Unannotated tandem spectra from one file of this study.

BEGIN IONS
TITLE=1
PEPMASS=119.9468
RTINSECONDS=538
61.9880 100
END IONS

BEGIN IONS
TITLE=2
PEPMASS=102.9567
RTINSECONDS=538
101.9808 100
102.9568 17
END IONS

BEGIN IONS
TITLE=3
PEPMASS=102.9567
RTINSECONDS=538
101.9239 100
END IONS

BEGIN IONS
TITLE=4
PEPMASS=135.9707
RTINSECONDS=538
135.9709 100
80.9650 14
100.9259 5
105.9603 5
END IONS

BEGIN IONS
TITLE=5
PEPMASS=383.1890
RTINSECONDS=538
383.1896 100
116.9285 29
99.9257 18
115.9206 12
END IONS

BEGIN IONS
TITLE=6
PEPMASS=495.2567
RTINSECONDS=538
116.9285 100
495.2562 22
115.9208 9
END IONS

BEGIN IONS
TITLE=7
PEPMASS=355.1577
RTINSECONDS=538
355.1583 100
116.9285 30
99.9257 17
115.9206 11
343.1579 1
END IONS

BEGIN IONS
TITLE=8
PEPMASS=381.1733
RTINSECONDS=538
381.1731 100
116.9286 21
99.9258 14
115.9208 10
END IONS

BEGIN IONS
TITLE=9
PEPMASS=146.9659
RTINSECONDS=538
61.9879 100
117.9186 5
END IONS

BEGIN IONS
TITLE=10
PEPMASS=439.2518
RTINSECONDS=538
439.2523 100
116.9286 29
99.9258 21
115.9208 12
END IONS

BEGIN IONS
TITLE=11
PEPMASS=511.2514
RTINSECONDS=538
511.2514 100
END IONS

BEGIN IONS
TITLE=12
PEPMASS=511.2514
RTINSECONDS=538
115.9207 100
116.9285 66
99.9258 44
132.9234 36
511.2524 32
END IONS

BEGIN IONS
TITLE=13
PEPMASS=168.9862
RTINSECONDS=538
115.9206 100
116.9283 40
144.9232 21
146.9657 20
134.8944 17
99.9257 17
100.9335 12
116.9208 12
101.9808 7
136.8914 5
113.9261 5
112.9855 5
129.9755 5
117.9284 5
END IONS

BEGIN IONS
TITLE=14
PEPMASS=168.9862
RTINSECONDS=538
101.9809 100
61.9880 84
END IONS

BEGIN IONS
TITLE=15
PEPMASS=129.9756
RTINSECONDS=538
101.9809 100
129.9756 73
124.9967 52
102.9567 16
124.0015 8
104.9537 7
END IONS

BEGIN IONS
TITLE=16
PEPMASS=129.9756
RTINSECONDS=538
61.9879 100
END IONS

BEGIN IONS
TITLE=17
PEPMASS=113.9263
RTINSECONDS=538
113.9262 100
97.9313 21
68.9954 2
69.9987 2
END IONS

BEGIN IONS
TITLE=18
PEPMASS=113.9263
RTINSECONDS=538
113.9263 100
97.9314 20
69.9989 1
END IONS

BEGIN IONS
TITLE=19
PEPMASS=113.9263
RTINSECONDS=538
113.9262 100
97.9313 20
68.9954 3
69.9987 3
END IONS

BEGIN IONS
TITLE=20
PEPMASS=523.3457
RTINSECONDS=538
523.3467 100
116.9286 25
99.9258 18
115.9207 13
END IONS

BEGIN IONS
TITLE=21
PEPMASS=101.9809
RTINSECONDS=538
99.9258 100
61.9879 74
END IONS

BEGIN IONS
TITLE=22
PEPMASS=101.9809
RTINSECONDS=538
61.9879 100
99.9258 45
END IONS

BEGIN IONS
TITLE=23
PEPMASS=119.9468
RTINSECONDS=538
61.9879 100
END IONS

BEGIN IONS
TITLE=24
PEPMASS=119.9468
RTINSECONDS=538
61.9879 100
END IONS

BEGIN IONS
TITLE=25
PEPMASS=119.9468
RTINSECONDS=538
61.9880 100
END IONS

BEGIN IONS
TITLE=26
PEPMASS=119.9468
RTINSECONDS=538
61.9879 100
END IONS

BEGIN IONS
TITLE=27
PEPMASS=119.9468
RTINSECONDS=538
61.9879 100
END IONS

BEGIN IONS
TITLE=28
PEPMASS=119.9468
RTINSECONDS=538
61.9879 100
END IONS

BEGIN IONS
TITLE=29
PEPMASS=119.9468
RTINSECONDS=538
61.9880 100
END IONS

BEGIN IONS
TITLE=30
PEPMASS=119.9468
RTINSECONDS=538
61.9879 100
END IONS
